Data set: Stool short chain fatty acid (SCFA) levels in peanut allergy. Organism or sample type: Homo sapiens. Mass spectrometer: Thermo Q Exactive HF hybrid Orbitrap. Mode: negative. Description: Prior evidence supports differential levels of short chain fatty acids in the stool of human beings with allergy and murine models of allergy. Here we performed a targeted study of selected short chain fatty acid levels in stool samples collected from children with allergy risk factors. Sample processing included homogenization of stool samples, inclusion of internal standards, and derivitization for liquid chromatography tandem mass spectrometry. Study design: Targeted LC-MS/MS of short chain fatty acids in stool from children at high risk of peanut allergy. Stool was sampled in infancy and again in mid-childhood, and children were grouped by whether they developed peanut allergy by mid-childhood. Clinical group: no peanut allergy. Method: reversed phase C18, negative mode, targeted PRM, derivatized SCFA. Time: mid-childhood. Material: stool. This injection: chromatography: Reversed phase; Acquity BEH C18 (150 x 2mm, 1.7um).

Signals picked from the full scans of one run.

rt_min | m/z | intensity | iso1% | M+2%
5.88 | 288.914 | 1.1e4 | - | -
5.88 | 213.037 | 6.9e3 | - | -
5.88 | 222.919 | 8.1e3 | - | -
5.88 | 301.905 | 7.1e3 | - | -
5.89 | 369.905 | 1.1e4 | - | -
5.89 | 210.949 | 1.1e4 | - | -
5.89 | 252.098 | 1.0e4 | - | -
5.89 | 267.886 | 8.8e3 | - | -
5.89 | 285.098 | 7.5e3 | - | -
5.89 | 366.874 | 7.7e3 | - | -
5.89 | 231.863 | 7.3e3 | - | -
5.89 | 470.885 | 7.9e3 | - | -
5.89 | 187.941 | 6.6e3 | - | -
5.89 | 233.917 | 6.2e3 | - | -
5.90 | 200.940 | 9.5e3 | - | -
5.90 | 269.906 | 6.9e3 | - | -
5.90 | 383.851 | 6.8e3 | - | -
5.90 | 255.822 | 2.0e4 | - | -
5.90 | 219.862 | 1.2e4 | - | -
5.90 | 268.920 | 9.0e3 | - | -
5.90 | 155.873 | 8.9e3 | - | -
5.90 | 157.862 | 6.6e3 | - | -
5.90 | 251.901 | 6.4e3 | - | -
5.91 | 411.854 | 7.9e3 | - | -
5.91 | 158.892 | 7.0e3 | - | -
5.91 | 325.184 | 6.6e3 | - | -
5.91 | 259.816 | 8.2e3 | - | -
5.91 | 228.041 | 7.1e3 | - | -
5.91 | 356.940 | 6.9e3 | - | -
5.92 | 192.970 | 7.4e3 | - | -
5.92 | 352.873 | 7.3e3 | - | -
5.92 | 160.841 | 1.9e4 | - | -
5.92 | 315.863 | 1.2e4 | - | -
5.92 | 282.953 | 8.6e3 | - | -
5.92 | 203.843 | 7.9e3 | - | -
5.92 | 400.909 | 7.1e3 | - | -
5.93 | 168.835 | 1.1e4 | - | -
5.93 | 180.929 | 1.1e4 | - | -
5.93 | 460.857 | 8.3e3 | - | -
5.93 | 291.874 | 7.9e3 | - | -
5.93 | 172.829 | 6.6e3 | - | -
5.93 | 299.850 | 6.2e3 | - | -
5.93 | 174.913 | 1.8e4 | - | -
5.93 | 197.807 | 1.2e4 | - | -
5.93 | 295.025 | 8.2e3 | - | -
5.93 | 219.845 | 7.8e3 | - | -
5.93 | 299.113 | 6.7e3 | - | -
5.93 | 398.886 | 6.6e3 | - | -
5.93 | 160.982 | 6.2e3 | - | -
5.94 | 257.819 | 2.0e4 | - | -
5.94 | 267.848 | 1.7e4 | - | -
5.94 | 416.241 | 1.2e4 | - | -
5.94 | 233.946 | 1.0e4 | - | -
5.94 | 195.810 | 7.4e3 | - | -
5.94 | 186.911 | 7.2e3 | - | -
5.94 | 204.966 | 6.5e3 | - | -
5.94 | 329.106 | 6.4e3 | - | -
5.94 | 168.948 | 9.4e3 | - | -
5.94 | 388.874 | 6.9e3 | - | -
5.94 | 452.871 | 6.3e3 | - | -
5.95 | 174.997 | 1.7e4 | - | -
5.95 | 181.016 | 9.9e3 | - | -
5.95 | 301.905 | 6.5e3 | - | -
5.95 | 215.067 | 6.4e3 | - | -
5.95 | 325.906 | 1.2e4 | - | -
5.95 | 187.060 | 8.9e3 | - | -
5.95 | 384.893 | 8.8e3 | - | -
5.95 | 368.919 | 7.0e3 | - | -
5.96 | 200.997 | 2.2e4 | - | -
5.96 | 189.131 | 1.2e4 | - | -
5.96 | 166.013 | 9.5e3 | - | -
5.96 | 295.881 | 7.2e3 | - | -
5.96 | 166.960 | 6.2e3 | - | -
5.96 | 314.873 | 7.2e3 | - | -
5.96 | 278.937 | 7.2e3 | - | -
5.96 | 322.893 | 6.8e3 | - | -
5.96 | 287.905 | 6.4e3 | - | -
5.97 | 189.870 | 1.0e4 | - | -
5.97 | 199.002 | 7.8e3 | - | -
5.97 | 430.928 | 7.1e3 | - | -
5.97 | 292.900 | 6.1e3 | - | -
5.97 | 261.892 | 1.3e4 | - | -
5.97 | 337.889 | 9.1e3 | - | -
5.97 | 293.125 | 7.8e3 | - | -
5.97 | 400.909 | 7.8e3 | - | -
5.97 | 464.869 | 7.8e3 | - | -
5.98 | 444.891 | 7.2e3 | - | -
5.98 | 226.900 | 6.9e3 | - | -
5.98 | 242.875 | 8.0e3 | - | -
5.98 | 213.076 | 6.4e3 | - | -
5.98 | 321.942 | 6.1e3 | - | -
5.99 | 159.101 | 7.5e3 | - | -
5.99 | 175.060 | 7.5e3 | - | -
5.99 | 417.925 | 7.0e3 | - | -
5.99 | 213.872 | 6.4e3 | - | -
5.99 | 339.908 | 1.3e4 | - | -
6.00 | 326.879 | 7.6e3 | - | -
6.00 | 387.876 | 6.2e3 | - | -
6.01 | 320.065 | 2.0e4 | - | -
6.01 | 201.076 | 1.2e4 | - | -
6.01 | 322.062 | 8.0e3 | - | -
6.01 | 216.888 | 7.1e3 | - | -
6.01 | 333.877 | 6.8e3 | - | -
6.01 | 373.169 | 6.7e3 | - | -
6.01 | 238.880 | 6.2e3 | - | -
6.01 | 174.996 | 1.7e4 | - | -
6.01 | 330.094 | 6.7e3 | - | -
6.01 | 181.931 | 6.6e3 | - | -
6.01 | 317.922 | 6.2e3 | - | -
6.01 | 219.949 | 6.2e3 | - | -
6.02 | 347.084 | 1.3e4 | - | -
6.02 | 426.848 | 7.5e3 | - | -
6.02 | 194.936 | 6.5e3 | - | -
6.02 | 306.858 | 6.3e3 | - | -
6.02 | 168.947 | 8.0e3 | - | -
6.03 | 447.211 | 1.3e4 | - | -
6.03 | 265.130 | 1.1e4 | - | -
6.03 | 239.896 | 6.9e3 | - | -
6.03 | 314.873 | 6.4e3 | - | -
6.03 | 244.960 | 1.1e4 | - | -
6.03 | 322.892 | 7.1e3 | - | -
6.03 | 162.907 | 6.9e3 | - | -
6.03 | 355.855 | 6.8e3 | - | -
6.03 | 285.080 | 6.2e3 | - | -
6.04 | 180.929 | 1.2e4 | - | -
6.04 | 384.215 | 9.4e3 | - | -
6.04 | 222.919 | 7.2e3 | - | -
6.04 | 192.970 | 6.7e3 | - | -
6.04 | 352.912 | 7.1e3 | - | -
6.04 | 244.939 | 6.9e3 | - | -
6.04 | 204.966 | 6.9e3 | - | -
6.05 | 366.930 | 7.5e3 | - | -
6.05 | 324.942 | 7.2e3 | - | -
6.05 | 274.960 | 7.9e3 | - | -
6.05 | 424.911 | 7.2e3 | - | -
6.06 | 345.901 | 9.3e3 | - | -
6.06 | 282.949 | 6.3e3 | - | -
6.06 | 259.909 | 6.3e3 | - | -
6.06 | 287.113 | 6.3e3 | - | -
6.06 | 193.050 | 6.3e3 | - | -
6.06 | 187.013 | 9.0e3 | - | -
6.06 | 452.871 | 7.3e3 | - | -
6.06 | 430.928 | 6.8e3 | - | -
6.06 | 313.880 | 6.8e3 | - | -
6.07 | 152.882 | 8.5e3 | - | -
6.07 | 373.905 | 8.3e3 | - | -
6.07 | 329.106 | 8.3e3 | - | -
6.07 | 259.118 | 6.4e3 | - | -
6.07 | 288.858 | 6.2e3 | - | -
6.07 | 240.993 | 1.4e4 | - | -
6.07 | 261.134 | 1.2e4 | - | -
6.07 | 234.157 | 8.2e3 | - | -
6.07 | 197.922 | 7.6e3 | - | -
6.07 | 426.848 | 7.5e3 | - | -
6.07 | 168.948 | 7.5e3 | - | -
6.08 | 211.097 | 2.1e4 | - | -
6.08 | 350.923 | 7.4e3 | - | -
6.08 | 201.112 | 6.9e3 | - | -
6.08 | 174.914 | 1.8e4 | - | -
6.08 | 362.183 | 1.3e4 | - | -
6.08 | 334.065 | 6.7e3 | - | -
6.08 | 356.830 | 6.4e3 | - | -
6.09 | 373.169 | 7.3e3 | - | -
6.10 | 179.034 | 1.1e4 | - | -
6.10 | 153.996 | 1.6e4 | - | -
6.10 | 312.875 | 8.0e3 | - | -
6.10 | 306.877 | 6.4e3 | - | -
6.11 | 200.128 | 1.1e4 | - | -
6.11 | 297.080 | 7.3e3 | - | -
6.11 | 352.873 | 7.0e3 | - | -
6.11 | 283.064 | 2.0e4 | - | -
6.11 | 174.915 | 1.0e4 | - | -
6.11 | 301.905 | 7.0e3 | - | -
6.12 | 151.039 | 8.0e3 | - | -
6.12 | 235.861 | 7.6e3 | - | -
6.12 | 416.142 | 7.2e3 | - | -
6.12 | 180.930 | 9.4e3 | - | -
6.12 | 389.123 | 8.9e3 | - | -
6.12 | 366.874 | 8.6e3 | - | -
6.13 | 296.088 | 9.9e3 | - | -
6.13 | 265.910 | 7.1e3 | - | -
6.13 | 345.864 | 7.1e3 | - | -
6.13 | 383.851 | 7.0e3 | - | -
6.13 | 187.888 | 6.8e3 | - | -
6.14 | 309.147 | 1.5e4 | - | -
6.14 | 267.923 | 7.2e3 | - | -
6.14 | 197.081 | 7.0e3 | - | -
6.14 | 388.873 | 7.8e3 | - | -
6.14 | 250.915 | 7.5e3 | - | -
6.14 | 186.911 | 7.2e3 | - | -
6.14 | 287.905 | 6.7e3 | - | -
6.14 | 259.118 | 6.6e3 | - | -
6.14 | 176.900 | 7.8e3 | - | -
6.14 | 317.922 | 7.0e3 | - | -
6.15 | 366.930 | 6.7e3 | - | -
6.15 | 428.845 | 6.3e3 | - | -
6.15 | 233.946 | 1.0e4 | - | -
6.15 | 291.865 | 6.3e3 | - | -
6.15 | 219.845 | 6.3e3 | - | -
6.16 | 239.934 | 8.8e3 | - | -
